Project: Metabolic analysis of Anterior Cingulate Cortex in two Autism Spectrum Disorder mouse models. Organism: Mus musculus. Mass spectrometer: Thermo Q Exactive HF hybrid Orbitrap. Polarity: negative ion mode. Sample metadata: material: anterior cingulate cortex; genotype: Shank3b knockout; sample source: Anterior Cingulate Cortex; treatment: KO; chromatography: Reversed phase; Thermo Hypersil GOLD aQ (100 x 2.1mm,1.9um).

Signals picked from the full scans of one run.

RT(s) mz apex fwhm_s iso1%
793 350.0529 1.7e5 99 -
793 238.0380 1.7e5 119 -
793 351.0498 1.1e5 66 -
794 307.0425 1.0e6 117 -
794 265.0308 4.7e5 112 -
794 191.0717 4.2e5 91 -
794 332.0426 1.8e5 93 -
795 325.2394 1.1e5 6 -
795 260.0460 7.1e5 187 -
795 229.1816 2.2e5 4 -
795 116.9514 1.5e5 5 -
796 190.0753 3.0e5 88 -
797 279.1974 1.6e5 7 -
797 297.2080 1.3e5 19 -
797 256.1928 1.1e5 3 -
797 285.2080 1.1e6 4 20
797 415.2620 1.5e5 3 -
797 426.2339 1.4e5 3 -
797 308.2241 1.4e5 8 -
797 538.2590 1.3e5 5 41
797 241.1817 1.3e6 4 16
797 283.1382 2.1e5 5 -
797 341.1802 1.1e5 4 -
798 312.2555 2.1e5 5 -
798 372.2765 4.9e5 5 22
798 370.2606 1.1e5 9 -
799 287.2236 8.4e5 4 20
799 598.3476 3.4e5 4 34
799 274.8770 2.2e5 114 -
799 381.0824 1.3e5 5 -
799 351.1857 1.3e5 3 -
799 316.7799 7.0e5 115 -
799 374.2923 6.7e5 4 19
799 319.0654 2.2e5 113 -
799 314.2711 1.5e5 4 -
800 335.2237 9.6e5 4 23
800 304.0534 5.1e5 113 -
800 352.2502 2.4e5 10 27
800 292.2292 4.8e5 14 -
800 247.1709 2.0e5 5 -
801 115.9232 3.7e5 4 -
801 116.9309 2.2e5 4 -
801 289.0321 1.9e5 116 -
801 399.2185 1.4e5 8 -
801 299.7771 1.3e5 112 -
801 386.3288 3.6e5 6 31
801 257.2130 1.2e5 5 -
801 267.1972 3.2e5 4 20
801 314.7855 1.3e5 110 -
802 294.2164 2.1e5 6 -
803 222.0231 2.2e5 126 -
803 516.2746 1.5e5 6 -
803 311.1299 8.6e5 4 22
803 223.1711 3.2e5 4 -
803 540.2748 3.1e5 8 -
804 445.2609 1.2e6 4 26
804 307.2289 2.7e5 4 21
804 115.8994 2.9e5 16 -
804 255.1973 3.6e5 4 17
804 320.0616 2.9e5 117 -
804 363.2547 2.2e5 6 -
805 401.3029 1.9e5 4 -
805 367.1630 1.6e5 9 -
805 276.2340 1.3e5 10 -
805 305.0497 1.2e6 117 -
805 217.8546 1.2e6 126 -
805 301.2182 8.5e5 3 22
805 214.8600 5.4e5 127 -
805 303.0570 1.4e5 113 -
805 429.3022 1.3e5 3 -
806 162.0440 3.3e5 202 -
806 237.1867 1.6e5 5 -
806 219.1397 1.6e5 3 -
806 317.7801 2.6e5 111 -
806 293.1803 2.5e5 3 -
806 381.3420 1.4e5 5 -
806 244.0281 1.2e5 109 -
807 391.2867 3.0e5 4 33
807 325.1492 2.0e5 3 -
807 349.0567 1.4e5 95 -
807 271.2286 1.0e6 3 20
807 361.2064 1.6e5 5 -
807 381.0880 1.3e5 3 -
808 291.1646 3.6e5 4 -
808 333.2082 3.4e5 4 22
808 381.0813 1.8e5 8 -
809 429.2771 2.9e5 4 31
809 196.0266 2.1e5 115 -
809 230.1557 1.1e5 4 -
810 116.9318 2.0e5 3 -
810 381.0735 1.7e5 10 -
810 167.1083 1.6e5 4 -
810 457.3196 1.2e5 6 -
811 359.2237 1.9e5 7 34
811 116.9527 1.4e5 5 -
811 115.9442 2.9e5 2 -
811 381.3543 1.9e5 7 -
811 309.1752 1.9e5 3 -
812 247.1709 2.3e5 5 -
812 381.3477 2.1e5 16 -
812 325.2183 1.5e5 11 -
812 223.1710 1.2e6 4 16
812 151.0203 2.5e5 203 -
812 492.2749 1.8e5 7 -
812 341.2513 1.5e5 4 -
812 365.2335 1.5e5 4 -
812 257.2129 3.1e5 4 -
812 115.8979 3.0e5 14 -
812 337.2391 1.1e5 6 -
813 594.3428 1.4e5 6 -
814 419.1545 9.0e5 4 31
814 283.2287 7.7e5 4 16
814 401.2320 6.0e5 4 25
814 362.2394 4.0e5 4 -
814 436.1679 3.8e5 4 35
814 435.1701 3.2e5 4 -
814 641.4296 2.0e5 4 48
814 447.2545 1.8e5 3 -
814 257.2283 1.7e5 4 -
814 446.2588 1.6e5 3 -
814 519.0801 1.5e5 3 -
814 315.1973 1.4e5 5 -
814 317.2131 9.3e5 5 19
815 267.1972 6.8e5 4 18
815 348.2764 3.2e5 7 -
815 396.1859 2.5e5 7 40
815 393.1786 1.7e5 9 -
816 494.2906 3.9e5 5 30
816 820.3617 3.3e5 5 65
816 287.2237 2.6e5 5 -
816 440.1933 2.0e5 6 -
816 395.1544 1.9e5 4 -
816 546.5713 1.3e5 4 -
816 296.2603 1.1e6 7 23
816 485.3288 4.4e5 4 33
816 496.1116 3.8e5 7 42
816 340.2671 1.3e5 8 -
817 363.0799 3.8e5 4 -
817 596.3583 1.4e5 8 -
818 521.3713 9.7e5 4 39
818 211.1710 6.0e5 10 15
818 281.1743 5.8e5 4 -
818 221.1555 3.9e5 6 -
818 375.1333 3.1e5 4 -
818 376.1309 2.9e5 4 -
818 310.2397 2.7e5 16 -
818 299.2236 2.4e5 10 -
818 305.1958 2.3e5 3 -
818 115.9163 1.7e5 33 -
818 261.1884 1.6e5 3 -
818 399.2187 1.2e5 4 -
818 323.1986 1.2e5 10 -
818 663.3118 1.1e5 3 -
819 431.2452 8.3e5 4 23
819 235.1712 3.2e5 4 -
819 115.9448 2.5e5 8 -
819 299.0963 1.9e5 3 -
819 314.2429 1.4e5 10 -
820 311.2238 5.1e5 8 21
820 471.3357 2.4e5 6 36
820 386.1656 1.2e5 8 -
821 255.1974 6.8e5 5 -
821 313.1488 1.4e5 4 -
821 397.1700 1.2e5 6 -
821 455.3040 1.1e5 10 -
821 619.4451 1.1e5 4 -
822 285.2444 3.2e5 5 -
822 321.2444 9.0e5 9 21
822 381.0716 1.9e5 11 -
822 586.3478 1.5e5 3 -
823 309.1751 2.0e5 4 -
824 343.2288 1.3e6 5 -
824 264.1975 1.3e5 18 -
825 315.2549 2.2e5 5 -
825 257.2129 9.5e5 4 20
825 429.2772 3.2e5 4 31
825 537.6665 1.3e5 5 69
826 165.0414 1.2e6 4 -
826 149.0101 9.2e5 4 -
826 278.2496 5.9e5 5 18
826 440.1937 1.4e5 5 -
826 591.4135 1.2e5 3 -
826 166.0410 1.2e5 3 -
826 357.2850 1.1e6 5 13
826 116.9061 1.6e5 42 -
826 369.1382 1.4e5 3 -
827 654.4217 4.6e5 5 36
827 525.6666 3.0e5 5 50
827 287.2236 2.3e5 5 -
827 116.9310 2.2e5 5 -
827 160.9392 1.8e5 5 -
827 640.4058 2.4e5 6 -
828 445.2608 8.0e5 10 26
828 345.2443 4.0e5 5 -
828 297.0480 1.5e5 4 -
828 540.3780 1.5e5 4 -
829 149.0247 3.1e5 130 -
829 946.0183 1.9e5 8 -
829 381.2369 2.7e5 13 -
829 1063.8968 2.5e5 6 107
829 148.0284 2.3e5 131 -
829 291.1974 2.1e5 4 -
829 1216.4543 2.0e5 8 -
830 301.2181 5.0e5 4 -
830 323.2602 3.8e5 4 -
830 1064.1474 3.2e5 5 -
830 1216.1681 2.6e5 7 -
830 1216.3121 2.6e5 4 -
830 311.2595 2.3e5 17 -
830 1216.5976 2.0e5 6 -
830 398.2672 2.0e5 4 -
830 324.2019 1.8e5 8 -
830 1063.7710 1.7e5 6 154
830 1064.5244 1.7e5 4 -
830 1419.3631 1.5e5 4 -
830 526.3622 1.1e5 4 -
831 293.2131 9.2e5 4 21
831 163.0404 4.6e5 209 -
831 1064.0223 3.3e5 7 -
831 234.1506 3.2e5 5 -
831 945.6852 3.2e5 5 -
831 945.5740 2.8e5 7 138
831 1216.0252 2.2e5 6 -
831 307.1955 2.0e5 20 -
831 237.1867 1.9e5 5 -
831 1215.8808 1.7e5 4 -
831 1216.7413 1.6e5 5 -
831 851.0149 1.6e5 6 -
831 1419.0324 1.5e5 5 -
831 945.4610 1.4e5 7 211
831 1419.1945 1.3e5 4 -
831 358.2974 1.3e5 5 -
832 851.1159 1.8e5 7 -
833 314.2341 4.0e5 4 -
833 150.0240 2.0e5 132 -
833 399.2183 1.7e5 4 -
834 243.1972 1.2e6 5 14
834 347.2601 9.4e5 8 26
834 383.1395 1.4e5 23 -
834 538.2589 1.3e5 3 -
834 471.3499 4.4e5 4 -
834 334.2064 2.3e5 4 -
835 393.1727 5.8e5 5 -
835 487.1322 1.7e5 4 -
836 281.2129 3.6e5 5 -
836 412.3192 3.3e5 4 -
836 279.1640 2.2e5 5 -
836 488.1300 1.8e5 3 -
836 427.0896 1.8e5 6 -
836 365.1792 1.4e5 3 -
836 440.0411 1.2e5 5 -
836 633.3698 1.1e5 3 -
837 343.2287 1.2e6 4 23
837 341.2132 6.8e5 4 25
837 517.3550 6.0e5 5 31
837 481.3006 1.4e5 3 -
837 306.9079 1.2e5 7 -
838 257.2129 8.3e5 3 -
838 341.1800 2.0e5 7 -
838 375.2910 1.8e5 3 -
839 275.1693 1.2e6 5 15
839 327.1646 9.7e5 5 18
839 284.2238 4.0e5 4 -
839 471.3350 3.1e5 7 36
839 115.8979 3.0e5 8 -
839 619.4451 2.1e5 3 -
839 397.1699 2.0e5 5 -
839 375.0949 2.0e5 5 -
839 674.8130 1.6e5 3 -
839 283.2286 5.9e5 7 24
839 313.2394 5.8e5 6 -
839 315.2551 3.2e5 4 25
839 630.3890 2.9e5 3 -
839 381.0716 2.8e5 12 -
839 129.0215 1.3e5 118 -
839 445.1747 1.1e5 35 -
840 263.2022 4.6e5 4 -
840 225.2231 2.5e5 4 -
840 324.1745 2.4e5 19 -
840 369.1380 1.9e5 3 -
840 251.9864 1.1e5 42 -
841 305.1801 3.4e5 4 -
841 591.4135 2.4e5 4 -
841 566.2544 1.7e5 4 -
841 239.0343 1.4e5 115 -
842 383.1938 2.6e5 9 -
842 395.1546 1.1e5 4 -
843 323.1721 1.3e6 18 -
843 498.1540 1.0e6 26 41
843 287.2236 6.9e5 5 -
843 421.2272 4.8e5 4 -
843 664.0673 3.3e5 8 39
843 323.2603 3.3e5 8 -
843 381.3399 2.9e5 15 37
844 321.2211 5.0e5 4 -
844 340.2500 2.5e5 5 -
845 301.1669 1.1e6 5 17
845 321.2109 5.8e5 6 -
845 360.2225 5.2e5 5 -
845 361.1883 3.6e5 4 -
845 325.2757 3.2e5 10 30
845 371.3175 2.0e5 4 -
845 358.2970 1.4e5 10 -
845 384.2767 1.3e5 5 -
845 571.2906 1.1e5 4 -
845 319.1958 9.5e5 4 17
845 541.1794 5.7e5 4 34
845 469.3334 4.3e5 5 42
845 345.2443 3.7e5 5 -
845 367.2861 1.9e5 6 -
845 419.1234 1.8e5 16 -
845 385.3162 1.4e5 6 -
846 385.2173 1.1e5 20 -
847 331.2501 3.9e5 4 -
847 321.1707 1.1e5 5 -
847 585.2057 3.0e5 4 -
847 322.2762 2.5e5 10 -
847 382.2963 2.3e5 5 -
847 430.3550 1.5e5 5 -
848 384.3128 8.6e5 9 -
848 319.2288 8.1e5 4 21
848 324.2918 2.2e5 8 -
848 430.3187 1.4e5 3 -
849 481.2585 9.4e5 5 23
849 283.2285 6.7e5 7 24
849 629.2324 2.0e5 3 -
849 381.1773 1.5e5 12 -
849 494.2542 1.1e5 3 -
850 617.3594 1.1e6 5 36
850 381.1915 6.7e5 25 -
850 337.1862 5.4e5 17 25
850 531.3708 1.8e5 6 -
850 115.9259 1.8e5 9 -
851 661.3862 7.2e5 5 -
851 299.2600 6.0e5 5 -
851 705.4126 3.8e5 5 -
851 115.8985 3.4e5 20 -
851 685.3501 1.1e5 10 -
852 423.1158 8.2e5 6 19
852 407.1884 6.4e5 5 -
852 651.3779 3.5e5 4 -
852 441.1057 3.0e5 5 -
852 498.2638 2.5e5 4 -
852 443.0664 2.4e5 50 -
852 501.1475 2.4e5 6 -
852 479.1197 1.9e5 4 -
852 725.3637 1.7e5 4 -
852 386.1519 1.4e5 34 -
852 439.2370 1.3e5 20 -
852 421.2405 1.2e5 11 -
853 381.3531 4.6e5 16 22
853 395.1542 3.1e5 5 -
853 224.0282 2.5e5 4 -
853 522.2635 2.4e5 4 -
853 355.1960 2.0e5 4 -
853 480.1425 1.5e5 18 -
853 149.0100 1.4e5 4 -
853 537.2351 1.3e5 14 -
853 321.3003 1.3e5 16 -
854 643.2910 1.2e6 5 39
854 387.1481 6.1e5 34 -
854 381.0846 4.7e5 7 -
854 444.2439 4.5e5 23 -
854 534.1632 2.9e5 4 -
854 346.2476 2.4e5 10 -
854 257.2130 2.3e5 16 -
854 533.2885 2.2e5 4 -
854 487.2547 2.2e5 31 -
854 521.2254 1.4e5 17 -
854 478.1451 1.2e5 8 -
855 526.3164 1.3e6 6 27
855 658.4201 6.1e5 5 -
855 154.8231 3.8e5 4 -
855 701.2936 2.8e5 4 -
855 345.2442 2.7e5 4 -
855 493.1188 1.2e5 9 -
856 142.0677 1.2e6 6 -
856 481.2372 9.5e5 5 30
856 668.1956 8.1e5 5 46
856 1137.5463 6.1e5 4 -
856 152.9963 5.6e5 6 -
856 625.1888 5.5e5 5 -
856 142.0713 4.7e5 6 -
856 142.3187 3.7e5 6 -
856 894.4635 3.4e5 7 45
856 624.1891 3.2e5 5 -
856 488.2510 3.1e5 23 -
856 597.2291 2.8e5 4 -
856 1194.4660 2.8e5 4 -
856 489.2479 2.6e5 27 -
856 845.6133 2.4e5 27 -
856 947.3870 2.0e5 4 -
856 311.2601 1.5e5 13 -
856 535.1299 1.4e5 34 -
856 116.9523 1.3e5 19 -
857 345.2113 7.9e5 5 23
857 431.1552 4.8e5 22 -
857 293.2129 4.2e5 8 -
857 381.1604 4.1e5 26 -
857 853.3991 2.9e5 4 -
